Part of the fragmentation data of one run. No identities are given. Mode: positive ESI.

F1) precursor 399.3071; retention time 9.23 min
masses: [399.3058,397.2106,336.2289,285.1180,182.0604,178.0824,169.0669]
heights: [1.00,0.06,0.15,0.05,0.04,0.05,0.04]

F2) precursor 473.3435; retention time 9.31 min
masses: [473.3441,413.2130,371.1593,363.1778,325.9784,307.1047,209.0130,197.1279,152.1029,115.0790]
heights: [1.00,0.06,0.08,0.06,0.06,0.14,0.06,0.07,0.06,0.05]

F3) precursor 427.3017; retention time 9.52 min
masses: [427.3013,425.2947,319.2924,315.1250,312.1558,301.1388,298.1650,269.9230,224.1292,197.0573,189.0124,176.0700,171.0095,165.0603,152.1042,132.1000,111.0402]
heights: [1.00,0.17,0.05,0.05,0.04,0.13,0.06,0.04,0.05,0.05,0.15,0.05,0.08,0.04,0.04,0.05,0.06]

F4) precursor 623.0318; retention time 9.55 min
masses: [623.0326,558.0173,541.0084,540.0062,478.9984,477.9893,475.9915,457.9845,455.9839,415.9723,413.9770,393.9706,353.9570,351.9579,331.9550,311.9507,289.9406,125.9914]
heights: [1.00,0.34,0.15,0.99,0.05,0.43,0.22,0.06,0.19,0.13,0.12,0.22,0.08,0.07,0.09,0.06,0.10,0.05]

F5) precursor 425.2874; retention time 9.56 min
masses: [425.2863,423.2325,367.1545,336.2293,324.3270,229.0453,203.0335,151.0744,120.0794,106.0578]
heights: [1.00,0.03,0.04,0.05,0.06,0.04,0.03,0.03,0.04,0.04]

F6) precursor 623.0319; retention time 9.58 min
masses: [623.0316,558.0172,541.0092,540.0068,478.9831,477.9900,475.9911,457.9821,455.9868,415.9725,413.9767,395.9672,393.9706,353.9561,351.9581,333.9498,331.9498,289.9424]
heights: [0.99,0.36,0.11,1.00,0.05,0.37,0.20,0.07,0.17,0.15,0.16,0.06,0.21,0.06,0.09,0.05,0.13,0.09]

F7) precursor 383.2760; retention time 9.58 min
masses: [383.2771,381.2845,337.2319,336.2233,291.1706,263.1349,236.1324,235.1152,234.1150,225.1637,223.1151,223.0494,209.1053,206.1101,180.0994,178.0837,176.0626,126.0928]
heights: [1.00,0.29,0.09,0.19,0.29,0.06,0.12,0.07,0.20,0.08,0.07,0.06,0.06,0.12,0.06,0.09,0.06,0.13]

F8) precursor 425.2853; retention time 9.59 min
masses: [425.2802,423.2541,389.2441,324.3325,268.0932,183.0897,173.0056,115.0839]
heights: [1.00,0.15,0.13,0.22,0.13,0.12,0.16,0.12]

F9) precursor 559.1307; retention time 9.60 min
masses: [559.1324,373.0987,358.0672,357.0663,356.0671,355.0692,301.0581,300.0643,299.0601,287.0053,286.0059,285.0077,227.0363,226.0448,225.0587,225.0430,224.0608,223.0636]
heights: [1.00,0.03,0.04,0.07,0.05,0.03,0.09,0.04,0.08,0.07,0.03,0.05,0.05,0.07,0.10,0.09,0.04,0.08]

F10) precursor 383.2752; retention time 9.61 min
masses: [383.2769,381.2877,381.2322,336.2348,308.2377,295.1657,293.1852,292.1730,291.1682,279.1676,236.1290,234.1165,206.1169,180.0980,178.1145,153.0479,130.0694,112.0745]
heights: [1.00,0.21,0.05,0.36,0.05,0.05,0.05,0.09,0.35,0.10,0.08,0.15,0.07,0.05,0.07,0.05,0.05,0.07]

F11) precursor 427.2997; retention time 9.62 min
masses: [427.3019,425.2937,381.1763,324.3230,315.1148,205.0251,171.0113,162.0497,135.0775,133.9921,112.0774]
heights: [1.00,0.12,0.04,0.17,0.05,0.04,0.10,0.05,0.04,0.04,0.05]

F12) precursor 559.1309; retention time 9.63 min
masses: [559.1305,358.0675,357.0667,356.0699,355.0677,303.0243,302.0591,301.0571,300.0615,299.0608,287.0061,286.0083,285.0096,227.0386,226.0410,225.0456,224.0635,223.0627]
heights: [1.00,0.04,0.08,0.04,0.02,0.02,0.03,0.10,0.03,0.07,0.05,0.03,0.04,0.07,0.04,0.07,0.04,0.06]

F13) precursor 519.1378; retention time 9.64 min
masses: [517.3630,359.0266,346.9685,344.9775,326.9617,302.0576,301.0596,300.0624,299.0612,284.0315,283.0322,281.0511,239.0945,225.0432,168.0504,167.0544,148.0019,147.0593]
heights: [0.07,0.15,0.06,0.22,0.07,0.05,0.18,0.29,1.00,0.06,0.06,0.13,0.09,0.20,0.08,0.49,0.07,0.05]

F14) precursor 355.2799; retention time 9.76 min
masses: [355.2796,270.0927,223.0942,213.1578,211.1386,183.0611,179.1049,169.0941,150.0523,137.0547,133.0552,113.0679,99.0408]
heights: [1.00,0.06,0.06,0.06,0.06,0.05,0.06,0.06,0.06,0.10,0.05,0.06,0.07]

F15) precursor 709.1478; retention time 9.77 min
masses: [709.1463,705.4888,437.2089,373.0959,361.0277,358.0682,357.0544,356.0722,348.9890,311.1503,304.0190,301.0554,299.0558,227.0380,223.0594,214.0551,211.1451,171.0541]
heights: [1.00,0.03,0.04,0.06,0.05,0.06,0.07,0.06,0.04,0.04,0.06,0.06,0.05,0.04,0.08,0.03,0.07,0.04]

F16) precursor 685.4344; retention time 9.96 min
masses: [685.4385,683.2018,638.3148,544.2587,511.2229,464.0726,451.3464,407.2421,242.9302,177.1550,173.0880,103.0552]
heights: [1.00,0.05,0.04,0.05,0.05,0.04,0.04,0.05,0.05,0.04,0.04,0.05]

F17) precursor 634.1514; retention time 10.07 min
masses: [634.1513,373.0963,362.0305,361.0314,359.0607,358.0653,357.0675,356.0689,302.0599,301.0589,300.0620,299.0615,288.0064,287.0060,227.0391,225.0568,224.0620,223.0611]
heights: [1.00,0.03,0.03,0.03,0.05,0.09,0.12,0.05,0.04,0.06,0.04,0.05,0.03,0.06,0.04,0.05,0.03,0.04]

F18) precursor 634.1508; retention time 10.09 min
masses: [634.1510,362.0240,361.0252,360.0305,359.0663,358.0682,357.0677,356.0674,355.0653,302.0572,301.0587,300.0619,299.0608,287.0051,227.0399,225.0571,224.0627,223.0621]
heights: [1.00,0.03,0.03,0.03,0.03,0.08,0.10,0.06,0.03,0.03,0.06,0.05,0.04,0.04,0.03,0.05,0.04,0.06]

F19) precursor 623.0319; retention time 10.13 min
masses: [623.0308,559.0206,558.0159,541.0018,540.0054,478.9883,477.9889,475.9939,457.9810,455.9872,415.9682,413.9766,393.9697,353.9526,351.9555,331.9532,291.9413,289.9403]
heights: [1.00,0.06,0.26,0.11,0.94,0.06,0.37,0.17,0.05,0.16,0.17,0.13,0.21,0.06,0.05,0.14,0.05,0.08]

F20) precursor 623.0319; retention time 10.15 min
masses: [623.0320,558.0148,541.0117,540.0065,477.9899,475.9925,457.9806,455.9856,415.9712,413.9787,393.9705,353.9559,351.9533,331.9532,291.9380,290.9303,289.9423,204.9702]
heights: [0.90,0.33,0.13,1.00,0.38,0.22,0.08,0.20,0.15,0.17,0.21,0.06,0.07,0.12,0.05,0.06,0.10,0.07]

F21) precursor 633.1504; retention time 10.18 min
masses: [633.1505,429.0929,361.0298,360.0288,357.0661,356.0725,301.0551,300.0692,299.0643,286.0009,285.0129,227.0296,226.0499,225.0422,224.0654,223.0651,155.0826,125.0897]
heights: [1.00,0.06,0.13,0.06,0.18,0.08,0.21,0.12,0.14,0.08,0.10,0.08,0.08,0.09,0.12,0.08,0.10,0.06]

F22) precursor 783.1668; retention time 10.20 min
masses: [783.1662,669.5391,431.0916,429.0907,373.0855,358.0698,357.0763,356.0672,355.0718,301.0618,300.0611,299.0625,227.0429,225.0403,224.0624,223.0612,124.0821,116.0697]
heights: [1.00,0.06,0.04,0.04,0.05,0.06,0.09,0.12,0.18,0.06,0.11,0.19,0.05,0.07,0.05,0.11,0.05,0.05]

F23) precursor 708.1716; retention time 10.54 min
masses: [708.1703,373.1000,362.0264,361.0244,360.0256,359.0667,359.0300,358.0678,357.0667,356.0693,355.0700,301.0610,300.0626,299.0611,287.0083,285.0094,224.0631,223.0619]
heights: [1.00,0.05,0.05,0.07,0.04,0.04,0.04,0.07,0.10,0.08,0.05,0.07,0.06,0.07,0.03,0.04,0.04,0.07]

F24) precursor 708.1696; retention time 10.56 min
masses: [708.1704,373.0959,362.0258,361.0256,359.0291,358.0679,357.0668,356.0688,355.0670,302.0600,301.0577,300.0613,299.0596,287.0067,285.0085,225.0577,224.0627,223.0634]
heights: [1.00,0.03,0.04,0.06,0.03,0.07,0.11,0.08,0.05,0.02,0.06,0.05,0.05,0.03,0.03,0.04,0.04,0.04]

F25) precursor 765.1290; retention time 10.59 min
masses: [711.1481,710.1705,710.1116,709.1628,709.0811,708.1729,708.0875,707.1709,541.1042,477.9994,467.0907,413.2654,381.2912,374.0796,314.0319,299.0548,239.0866,167.0508]
heights: [0.06,0.18,0.03,0.46,0.04,0.72,0.03,1.00,0.02,0.02,0.03,0.02,0.02,0.02,0.02,0.03,0.02,0.03]

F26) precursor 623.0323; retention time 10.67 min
masses: [623.0327,558.0133,541.0074,540.0051,478.9930,477.9890,475.9933,455.9852,416.9636,415.9731,413.9719,393.9674,352.9404,351.9576,333.9514,331.9470,311.9406,289.9460]
heights: [1.00,0.38,0.09,0.99,0.06,0.31,0.15,0.15,0.07,0.16,0.15,0.23,0.10,0.14,0.07,0.12,0.08,0.10]

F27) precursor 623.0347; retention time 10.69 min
masses: [623.0300,621.4012,558.0128,541.0007,540.0031,477.9900,475.9937,457.9863,455.9897,415.9719,413.9747,393.9709,353.9489,352.9433,351.9550,331.9545,309.9526,290.9265]
heights: [0.83,0.08,0.30,0.13,1.00,0.45,0.22,0.07,0.17,0.11,0.10,0.21,0.08,0.08,0.08,0.12,0.07,0.08]

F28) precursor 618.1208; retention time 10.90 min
masses: [618.1193,616.5770,615.5744,560.5310,559.5214,558.0100,540.0040,477.9892,475.9850,415.9741,413.9715,393.9686,351.9626,303.0565,301.0555,300.0588,299.0699,225.0602]
heights: [1.00,0.19,0.34,0.09,0.30,0.17,0.43,0.24,0.08,0.08,0.13,0.17,0.11,0.08,0.10,0.13,0.09,0.09]

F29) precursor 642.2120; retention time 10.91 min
masses: [373.0788,359.0267,356.0680,355.0683,303.0178,300.0632,299.0596,297.0833,285.0078,281.0495,266.9969,239.0735,238.0766,237.0766,225.0422,224.0645,223.0632,167.0557]
heights: [0.17,0.42,0.32,0.90,0.21,0.13,0.94,0.13,0.33,0.14,0.12,0.13,0.22,1.00,0.14,0.12,0.25,0.25]

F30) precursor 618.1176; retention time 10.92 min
masses: [618.1233,616.5923,615.5808,560.5126,559.5187,558.0178,540.0089,477.9842,475.9944,455.9870,413.9749,393.9744,357.0698,331.9525,301.0606,300.0647,227.0352,225.0433]
heights: [1.00,0.10,0.42,0.15,0.19,0.17,0.65,0.20,0.21,0.18,0.15,0.15,0.18,0.12,0.15,0.16,0.15,0.14]

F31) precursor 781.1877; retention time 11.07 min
masses: [781.1874,373.0974,371.0984,361.0255,360.0272,359.0277,358.0679,357.0662,356.0703,355.0693,301.0574,300.0607,299.0610,285.0084,225.0451,224.0630,223.0619,167.0549]
heights: [1.00,0.04,0.04,0.07,0.04,0.07,0.05,0.13,0.10,0.16,0.06,0.07,0.10,0.05,0.03,0.03,0.07,0.04]

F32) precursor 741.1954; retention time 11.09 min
masses: [417.0348,415.0346,361.0249,360.0310,359.0265,355.0735,345.9697,344.9763,301.0641,300.0608,299.0604,285.0059,281.0494,240.0995,239.0936,225.0398,167.0541,149.0440]
heights: [0.06,0.21,0.08,0.13,0.45,0.13,0.07,0.14,0.12,0.22,1.00,0.07,0.10,0.07,0.27,0.23,0.42,0.10]

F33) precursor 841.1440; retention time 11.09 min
masses: [841.1536,786.1863,785.1866,784.1913,783.1883,783.1028,782.1902,781.1883,781.0984,371.0516]
heights: [0.08,0.04,0.12,0.32,0.67,0.03,0.81,1.00,0.04,0.03]

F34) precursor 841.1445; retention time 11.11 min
masses: [786.1722,785.1869,784.1819,783.1838,782.1862,781.1869,781.0563,541.1185,467.0999,371.0555]
heights: [0.04,0.17,0.29,0.69,0.76,1.00,0.02,0.05,0.02,0.04]

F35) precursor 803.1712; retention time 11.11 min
masses: [615.1358,544.1130,543.1216,542.1222,541.1199,469.1010,468.0974,467.1008,401.0450,361.0450,360.0504,359.0590,299.0563,286.0423,285.0355,212.0131,167.0524,136.9976]
heights: [0.10,0.12,0.19,0.40,1.00,0.18,0.34,0.75,0.05,0.09,0.16,0.59,0.05,0.08,0.13,0.04,0.05,0.10]

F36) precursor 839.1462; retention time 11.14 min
masses: [784.1844,783.1880,783.0869,782.1848,781.1893,781.1096,541.1208,419.0050,360.0316,359.0579,359.0241,356.0681,285.0044,239.0964,231.0948,223.0547,178.0640,132.9832]
heights: [0.22,0.49,0.04,0.64,1.00,0.08,0.08,0.04,0.05,0.04,0.05,0.05,0.05,0.07,0.04,0.04,0.04,0.05]

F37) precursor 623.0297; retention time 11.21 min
masses: [623.0316,558.0124,541.0074,540.0050,477.9855,475.9890,457.9788,455.9896,415.9771,413.9692,394.9686,393.9668,353.9584,351.9590,331.9541,290.9331,289.9347,125.9925]
heights: [0.96,0.31,0.14,1.00,0.49,0.29,0.14,0.10,0.21,0.20,0.08,0.17,0.11,0.12,0.16,0.08,0.10,0.09]

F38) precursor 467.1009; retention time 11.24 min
masses: [467.1036,331.2321,316.1527,299.0885,212.1012,203.0660,192.0929,167.0566,164.9958,112.0435]
heights: [1.00,0.05,0.06,0.06,0.06,0.06,0.05,0.07,0.09,0.06]

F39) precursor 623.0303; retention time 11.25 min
masses: [623.0271,621.4111,558.0157,541.0193,540.0043,477.9872,475.9934,455.9922,413.9769,393.9622,391.9810,373.9535,351.9610,333.9499,331.9542,291.9378,229.1513,185.9408]
heights: [0.76,0.10,0.47,0.24,1.00,0.74,0.25,0.24,0.17,0.20,0.08,0.09,0.13,0.08,0.13,0.10,0.09,0.10]

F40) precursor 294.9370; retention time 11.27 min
masses: [293.1349,250.1531,249.1595,248.1398,238.1284,235.0905,221.1659,221.1268,193.1328,164.9893,158.9649,149.0141,131.0066,128.1122,126.0546,125.0692,122.1011,96.0772]
heights: [0.07,0.18,1.00,0.11,0.13,0.07,0.17,0.10,0.15,0.10,0.07,0.08,0.10,0.07,0.07,0.23,0.09,0.07]

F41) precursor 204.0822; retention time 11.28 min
masses: [202.0585,190.0329,188.0394,176.0549,170.0855,169.0742,163.0325,161.0718,160.1043,159.0929,154.9647,153.9836,142.0563,136.0942,134.9794,133.9685,130.0659,119.0681]
heights: [0.40,0.54,1.00,0.52,0.37,0.51,0.57,0.34,0.62,0.40,0.41,0.44,0.33,0.37,1.00,0.41,0.38,0.35]

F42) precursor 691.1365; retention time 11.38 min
masses: [691.1389,688.4799,687.4946,375.0675,360.0220,359.0570,357.0654,356.0645,355.0639,305.0145,301.0635,300.0623,299.0598,287.0118,227.0346,225.0548,224.0680,223.0637]
heights: [1.00,0.03,0.03,0.04,0.03,0.03,0.06,0.04,0.06,0.03,0.05,0.07,0.09,0.03,0.04,0.06,0.06,0.08]

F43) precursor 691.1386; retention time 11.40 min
masses: [691.1375,361.0235,359.0665,358.0652,357.0627,356.0696,355.0676,303.0199,302.0609,301.0562,300.0616,299.0576,285.0095,227.0381,226.0397,225.0543,224.0630,223.0615]
heights: [1.00,0.02,0.02,0.04,0.09,0.04,0.04,0.03,0.04,0.07,0.06,0.11,0.02,0.02,0.03,0.08,0.05,0.08]

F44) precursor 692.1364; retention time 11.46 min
masses: [692.1329,373.0954,358.0634,357.0653,356.0674,355.0664,302.0622,301.0589,300.0592,299.0619,286.0080,285.0143,227.0414,225.0571,224.0635,223.0634,167.0545,144.1037]
heights: [1.00,0.06,0.09,0.16,0.13,0.08,0.05,0.19,0.14,0.10,0.07,0.11,0.07,0.15,0.14,0.23,0.04,0.05]

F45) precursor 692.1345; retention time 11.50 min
masses: [692.1376,674.5063,673.4932,559.5247,358.0675,357.0685,355.0699,301.0666,300.0596,299.0587,226.0420,225.0599,224.0569,223.0640,219.0207,191.0266,183.1479,176.0699]
heights: [1.00,0.15,0.15,0.11,0.20,0.11,0.12,0.10,0.15,0.30,0.18,0.16,0.14,0.16,0.13,0.10,0.11,0.13]

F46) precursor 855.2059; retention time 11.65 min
masses: [855.2062,430.0880,375.0731,373.0972,371.1003,361.0296,360.0282,359.0283,357.0679,356.0677,355.0693,301.0563,300.0657,299.0601,285.0052,225.0430,223.0614,167.0541]
heights: [1.00,0.08,0.08,0.11,0.06,0.06,0.06,0.13,0.30,0.20,0.32,0.08,0.08,0.19,0.06,0.08,0.13,0.07]

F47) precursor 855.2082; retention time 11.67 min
masses: [855.2071,431.0839,430.0870,373.0929,372.1008,371.0994,361.0253,360.0284,359.0269,358.0661,357.0665,356.0689,355.0673,301.0593,300.0609,299.0595,285.0070,223.0615]
heights: [1.00,0.07,0.06,0.09,0.07,0.09,0.10,0.09,0.14,0.08,0.26,0.30,0.32,0.09,0.11,0.21,0.07,0.09]

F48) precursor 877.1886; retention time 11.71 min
masses: [618.1260,617.1343,616.1380,615.1409,544.1209,543.1196,542.1237,542.0505,541.1212,469.0983,468.0997,467.1003,435.0710,434.0726,433.0739,360.0479,359.0542,285.0318]
heights: [0.05,0.06,0.09,0.12,0.12,0.33,0.57,0.05,1.00,0.13,0.18,0.47,0.06,0.09,0.40,0.09,0.42,0.05]

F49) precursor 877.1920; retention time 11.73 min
masses: [617.1436,616.1448,615.1432,544.1185,543.1195,542.1227,541.1208,469.1056,468.0959,467.0993,435.0684,434.0819,433.0710,360.0531,359.0566,285.0302,211.0183,136.9993]
heights: [0.05,0.07,0.06,0.08,0.32,0.41,1.00,0.04,0.13,0.42,0.09,0.04,0.23,0.07,0.27,0.06,0.04,0.05]

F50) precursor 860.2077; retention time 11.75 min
masses: [860.2017,858.2062,858.1055,857.2061,856.2083,855.2027,289.0116]
heights: [0.22,0.70,0.06,1.00,0.51,0.03,0.03]

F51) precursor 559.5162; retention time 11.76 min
masses: [559.5154,557.4449,512.2560,485.2555,438.2378,242.0890,226.9988,183.0715,147.0034,115.0688]
heights: [1.00,0.15,0.07,0.08,0.05,0.05,0.06,0.06,0.06,0.05]

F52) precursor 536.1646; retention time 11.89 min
masses: [489.2675,417.0338,416.0362,415.0331,392.2230,359.0281,344.9780,301.0585,300.0618,299.0605,282.2802,281.0509,279.1255,239.0928,225.0444,223.0592,167.0533,149.0433]
heights: [0.09,0.04,0.07,0.11,0.06,0.13,0.12,0.11,0.32,1.00,0.11,0.15,0.04,0.08,0.09,0.04,0.36,0.08]

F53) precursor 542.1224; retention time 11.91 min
masses: [542.1227,540.5430,499.2739,495.8262,442.1831,361.0340,349.9713,346.9747,344.9872,302.0636,301.0644,300.0634,299.0618,278.1029,241.0911,175.0247,167.0510,131.0052]
heights: [1.00,0.04,0.04,0.04,0.04,0.03,0.05,0.05,0.03,0.08,0.11,0.07,0.07,0.03,0.08,0.03,0.04,0.03]

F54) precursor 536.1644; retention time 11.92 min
masses: [417.0319,416.0339,415.0342,359.0272,346.9747,345.9785,344.9736,301.0573,300.0605,299.0603,283.0267,281.0493,239.0930,225.0408,223.0629,168.0545,167.0535,149.0439]
heights: [0.04,0.05,0.12,0.14,0.05,0.04,0.22,0.20,0.32,1.00,0.05,0.12,0.14,0.10,0.06,0.08,0.49,0.13]

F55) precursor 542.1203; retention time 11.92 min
masses: [542.1213,499.2700,417.0406,361.0250,347.9771,346.9670,303.0526,302.0621,301.0579,300.0628,299.0587,284.0397,283.0475,239.0964,169.0475,168.0548,167.0534,151.0403]
heights: [1.00,0.02,0.02,0.02,0.04,0.02,0.04,0.05,0.12,0.03,0.05,0.02,0.03,0.02,0.02,0.03,0.02,0.02]

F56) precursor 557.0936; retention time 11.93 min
masses: [512.2480,511.2485,484.2528,483.2525,451.2679,368.1918,324.1709,263.1701,225.0358,160.0323,158.9635]
heights: [0.17,0.35,0.19,0.37,0.13,0.14,0.16,0.15,0.18,1.00,0.13]

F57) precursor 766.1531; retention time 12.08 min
masses: [766.1555,432.0844,376.0774,372.1025,360.0513,358.0758,357.0712,356.0695,307.0766,301.0608,300.0616,299.0574,298.0812,287.0243,285.0121,226.0389,224.0623,223.0621]
heights: [1.00,0.07,0.06,0.12,0.09,0.09,0.11,0.17,0.06,0.18,0.13,0.18,0.07,0.06,0.12,0.08,0.08,0.22]

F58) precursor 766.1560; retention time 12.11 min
masses: [766.1580,375.0821,374.0789,372.1030,360.0232,358.0665,357.0699,356.0694,355.0665,302.0604,301.0583,300.0589,299.0585,227.0528,226.0419,225.0434,224.0544,223.0642]
heights: [1.00,0.06,0.05,0.07,0.06,0.07,0.20,0.10,0.21,0.07,0.12,0.09,0.18,0.06,0.06,0.13,0.06,0.15]

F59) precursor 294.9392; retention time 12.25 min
masses: [293.2071,251.1305,251.0342,250.1624,249.1574,247.9695,235.1001,222.1682,221.1628,205.9746,194.1366,181.0816,164.9957,158.9589,138.0622,133.9734,123.0384,110.9998]
heights: [0.14,0.10,0.12,0.14,1.00,0.11,0.09,0.10,0.42,0.08,0.11,0.09,0.22,0.10,0.08,0.13,0.08,0.08]

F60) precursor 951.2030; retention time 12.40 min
masses: [948.2057,618.1281,617.1228,616.1404,615.1389,544.1121,543.1177,542.1210,541.1179,508.0949,507.0917,468.1039,467.0987,435.0706,434.0705,433.0721,359.0533,211.0174]
heights: [0.06,0.06,0.17,0.12,0.23,0.15,0.32,0.52,1.00,0.09,0.08,0.12,0.38,0.10,0.11,0.48,0.12,0.09]

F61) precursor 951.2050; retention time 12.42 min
masses: [617.1408,616.1304,615.1366,544.1172,543.1197,542.1149,541.1194,509.0927,508.0863,507.0941,468.0959,467.0997,435.0678,434.0714,433.0718,359.0621,285.0378,211.0144]
heights: [0.12,0.09,0.23,0.06,0.24,0.40,1.00,0.04,0.04,0.16,0.14,0.29,0.05,0.12,0.31,0.07,0.08,0.04]

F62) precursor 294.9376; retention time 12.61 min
masses: [293.2104,293.1508,254.2817,252.1585,250.1608,249.1581,249.0877,248.1502,247.9623,221.1577,216.0117,193.1339,164.9934,158.9644,133.9713,131.0054,125.0698,115.9604]
heights: [0.07,0.06,0.07,0.06,0.12,1.00,0.06,0.08,0.08,0.40,0.08,0.08,0.16,0.08,0.15,0.17,0.22,0.07]

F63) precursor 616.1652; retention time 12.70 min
masses: [420.9928,359.0651,358.0645,357.0655,356.0694,355.0682,302.0595,301.0580,300.0623,299.0606,288.0083,287.0073,285.0112,241.0909,240.0943,239.0934,169.0526,167.0524]
heights: [0.30,0.48,0.68,1.00,0.55,0.35,0.30,0.51,0.40,0.28,0.27,0.39,0.30,0.60,0.43,0.50,0.27,0.29]

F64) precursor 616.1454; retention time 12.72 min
masses: [420.9947,359.0617,358.0664,357.0679,356.0672,355.0677,302.0583,301.0582,300.0628,299.0599,287.0080,286.0093,285.0093,241.0916,240.0962,239.0939,168.0541,167.0548]
heights: [0.35,0.43,0.88,1.00,0.37,0.40,0.36,0.81,0.47,0.50,0.61,0.40,0.35,0.65,0.47,0.64,0.33,0.47]

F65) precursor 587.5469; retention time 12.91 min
masses: [587.5433,530.2065,315.1846,266.9643,177.0495,131.0014]
heights: [1.00,0.03,0.04,0.03,0.03,0.03]

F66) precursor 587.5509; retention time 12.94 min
masses: [587.5473,519.2538,226.9504,177.0510,176.0667]
heights: [1.00,0.04,0.03,0.03,0.04]

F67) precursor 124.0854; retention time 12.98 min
masses: [124.0856,122.0967,122.0747,107.0592,106.0615]
heights: [1.00,0.05,0.07,0.12,0.10]

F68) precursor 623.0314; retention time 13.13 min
masses: [623.0317,559.0144,558.0148,541.0062,540.0063,478.9888,477.9893,475.9927,455.9861,415.9702,413.9740,393.9690,351.9588,333.9448,331.9514,329.9640,290.9241,289.9405]
heights: [1.00,0.04,0.37,0.13,0.91,0.04,0.37,0.24,0.18,0.12,0.14,0.20,0.07,0.04,0.08,0.04,0.04,0.10]

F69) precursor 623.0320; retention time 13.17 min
masses: [623.0303,558.0160,541.0073,540.0057,477.9905,475.9944,457.9801,455.9854,415.9734,413.9747,393.9691,373.9630,351.9580,349.9659,331.9529,290.9244,289.9437,269.9367]
heights: [0.93,0.30,0.10,1.00,0.38,0.22,0.10,0.19,0.17,0.13,0.23,0.06,0.09,0.05,0.11,0.04,0.08,0.05]

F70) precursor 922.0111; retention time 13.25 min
masses: [922.0075,798.4675,782.5525,759.0121,752.0513,751.6235,745.4694,710.9393,706.8378,705.9622,679.8298,622.0242,417.1874,274.0929,244.1275,214.0709,147.0748,138.0502]
heights: [1.00,0.06,0.05,0.05,0.05,0.06,0.05,0.07,0.05,0.07,0.06,0.07,0.05,0.09,0.11,0.05,0.06,0.06]

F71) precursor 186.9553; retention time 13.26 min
masses: [167.1136,158.0919,155.0632,154.9602,150.9550,139.1176,135.9679,131.9710,130.0663,129.9684,120.9619,119.9701,118.9663,117.9792,116.9708,115.9615,102.9509,100.9538]
heights: [0.07,0.06,0.06,0.09,0.16,0.10,0.07,0.15,0.06,0.08,0.09,0.13,0.36,0.26,1.00,0.06,0.09,0.09]

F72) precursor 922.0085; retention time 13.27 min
masses: [922.0121,788.5894,780.5283,764.9988,764.6006,667.2650,636.1320,622.0258,582.3165,527.2635,510.6883,440.2477,360.2029,245.1140,230.1075,212.0976,179.0900,141.0962]
heights: [1.00,0.05,0.05,0.09,0.05,0.05,0.05,0.18,0.05,0.05,0.05,0.06,0.05,0.06,0.05,0.05,0.05,0.06]

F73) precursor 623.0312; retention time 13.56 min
masses: [623.0316,558.0153,541.0059,540.0065,478.9880,477.9883,475.9941,457.9809,455.9858,415.9689,413.9767,393.9683,373.9650,351.9580,331.9524,291.9369,290.9269,289.9435]
heights: [0.92,0.31,0.12,1.00,0.05,0.43,0.24,0.07,0.18,0.14,0.13,0.22,0.05,0.09,0.10,0.05,0.05,0.07]

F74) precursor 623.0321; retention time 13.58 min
masses: [623.0328,558.0167,541.0103,540.0056,477.9869,475.9933,457.9842,455.9874,415.9714,413.9779,395.9677,393.9699,353.9539,351.9580,333.9484,331.9544,329.9620,289.9420]
heights: [0.94,0.36,0.12,1.00,0.40,0.25,0.08,0.21,0.15,0.16,0.06,0.20,0.07,0.10,0.05,0.15,0.05,0.09]

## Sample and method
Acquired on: maXis
Sample: run type: blank; method: C18 reversed phase, ESI positive, maXis Q-TOF
Data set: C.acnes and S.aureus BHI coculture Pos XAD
